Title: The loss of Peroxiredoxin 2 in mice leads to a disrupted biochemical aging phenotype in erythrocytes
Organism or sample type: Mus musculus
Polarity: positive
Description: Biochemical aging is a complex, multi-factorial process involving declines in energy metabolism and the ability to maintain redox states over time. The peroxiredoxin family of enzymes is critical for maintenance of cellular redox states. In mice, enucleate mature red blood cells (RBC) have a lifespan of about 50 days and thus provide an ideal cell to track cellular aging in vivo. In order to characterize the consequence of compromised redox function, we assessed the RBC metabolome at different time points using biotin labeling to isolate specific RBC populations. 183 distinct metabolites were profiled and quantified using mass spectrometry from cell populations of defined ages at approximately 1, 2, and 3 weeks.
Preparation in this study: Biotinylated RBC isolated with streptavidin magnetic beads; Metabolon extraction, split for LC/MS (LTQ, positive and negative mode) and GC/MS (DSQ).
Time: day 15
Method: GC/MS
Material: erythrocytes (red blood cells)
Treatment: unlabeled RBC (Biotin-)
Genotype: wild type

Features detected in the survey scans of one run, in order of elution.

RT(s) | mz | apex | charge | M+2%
182 | 196.9 | 1.8e5 | - | -
182 | 234.3 | 3.0e5 | - | -
182 | 94.4 | 1.4e5 | - | -
182 | 251.3 | 1.3e5 | - | -
182 | 204.4 | 6.6e4 | - | -
183 | 203.4 | 2.3e5 | - | -
183 | 216.7 | 1.2e5 | - | -
183 | 216.0 | 9.6e4 | - | -
183 | 96.4 | 1.7e5 | - | -
185 | 169.7 | 1.4e5 | - | -
185 | 127.8 | 7.2e4 | - | -
185 | 143.4 | 1.5e5 | - | -
185 | 280.3 | 7.7e4 | - | -
186 | 206.1 | 9.4e4 | - | -
186 | 166.1 | 2.2e5 | 1 | 11
186 | 142.2 | 1.3e5 | - | -
186 | 113.3 | 1.3e5 | - | -
186 | 282.1 | 1.1e5 | - | -
186 | 128.6 | 9.2e4 | - | -
187 | 128.2 | 1.6e5 | - | -
187 | 159.3 | 1.6e5 | - | -
187 | 206.5 | 1.5e5 | - | -
187 | 127.3 | 7.2e4 | - | -
187 | 88.3 | 6.1e4 | - | -
187 | 185.5 | 1.1e5 | - | -
187 | 155.1 | 9.7e4 | - | -
187 | 280.7 | 8.2e4 | - | -
188 | 256.8 | 1.2e5 | - | -
188 | 66.0 | 3.1e5 | - | -
188 | 68.0 | 1.2e5 | - | -
188 | 134.0 | 7.0e4 | - | -
188 | 174.2 | 6.6e4 | - | -
189 | 283.1 | 7.5e4 | - | -
189 | 242.4 | 2.4e5 | - | -
189 | 112.8 | 6.8e4 | - | -
189 | 194.2 | 3.0e5 | 1 | -
190 | 194.1 | 2.5e5 | 1 | -
190 | 185.6 | 6.4e4 | - | -
190 | 145.5 | 2.7e5 | - | -
190 | 79.0 | 1.9e5 | - | -
190 | 98.1 | 1.8e5 | - | -
190 | 95.1 | 1.2e5 | - | -
190 | 144.5 | 1.1e5 | - | -
190 | 122.1 | 1.0e5 | - | -
190 | 105.1 | 1.0e5 | - | -
190 | 102.1 | 8.9e4 | - | -
190 | 241.7 | 8.3e4 | - | -
190 | 92.1 | 7.1e4 | - | -
190 | 80.1 | 6.1e4 | - | -
191 | 137.1 | 2.5e5 | - | -
191 | 52.1 | 2.5e5 | - | -
191 | 145.1 | 2.2e5 | - | -
191 | 65.1 | 1.8e5 | - | -
191 | 139.1 | 1.5e5 | - | -
191 | 81.0 | 1.0e5 | - | -
191 | 107.0 | 8.0e4 | - | -
191 | 180.1 | 7.8e4 | - | -
191 | 141.0 | 7.7e4 | - | -
191 | 83.2 | 7.6e4 | - | -
191 | 123.0 | 7.3e4 | - | -
191 | 138.3 | 7.2e4 | - | -
191 | 62.1 | 6.9e4 | - | -
191 | 60.1 | 1.6e5 | - | -
191 | 88.2 | 2.6e5 | - | -
191 | 281.4 | 1.7e5 | - | -
192 | 187.4 | 2.7e5 | - | -
192 | 99.5 | 1.1e5 | - | -
192 | 133.3 | 9.9e4 | - | -
193 | 149.3 | 6.7e4 | - | -
193 | 206.5 | 1.5e5 | - | -
193 | 101.1 | 7.5e4 | - | -
194 | 133.2 | 1.0e5 | - | -
194 | 186.6 | 7.2e4 | - | -
194 | 119.5 | 6.7e4 | - | -
195 | 96.1 | 1.1e5 | - | -
195 | 257.2 | 7.1e4 | - | -
195 | 50.4 | 6.6e4 | - | -
195 | 145.8 | 8.1e4 | - | -
196 | 97.0 | 2.8e5 | - | -
196 | 112.2 | 7.9e4 | - | -
196 | 282.2 | 1.0e5 | - | -
196 | 79.1 | 8.3e4 | - | -
196 | 176.1 | 6.2e4 | - | -
196 | 126.1 | 8.8e4 | - | -
197 | 149.1 | 2.9e5 | - | -
197 | 150.2 | 1.1e5 | - | -
197 | 117.1 | 2.7e5 | - | -
197 | 93.1 | 2.5e5 | - | -
197 | 95.0 | 2.5e5 | - | -
197 | 158.1 | 1.5e5 | 1 | -
197 | 83.5 | 7.7e4 | - | -
197 | 129.1 | 7.1e4 | - | -
197 | 115.0 | 1.2e5 | - | -
198 | 71.7 | 2.9e5 | - | -
198 | 114.1 | 8.5e4 | - | -
198 | 118.9 | 7.3e4 | - | -
198 | 265.0 | 6.8e4 | - | -
198 | 203.2 | 6.9e4 | - | -
198 | 208.1 | 2.0e5 | - | -
198 | 209.1 | 1.4e5 | 1 | 7
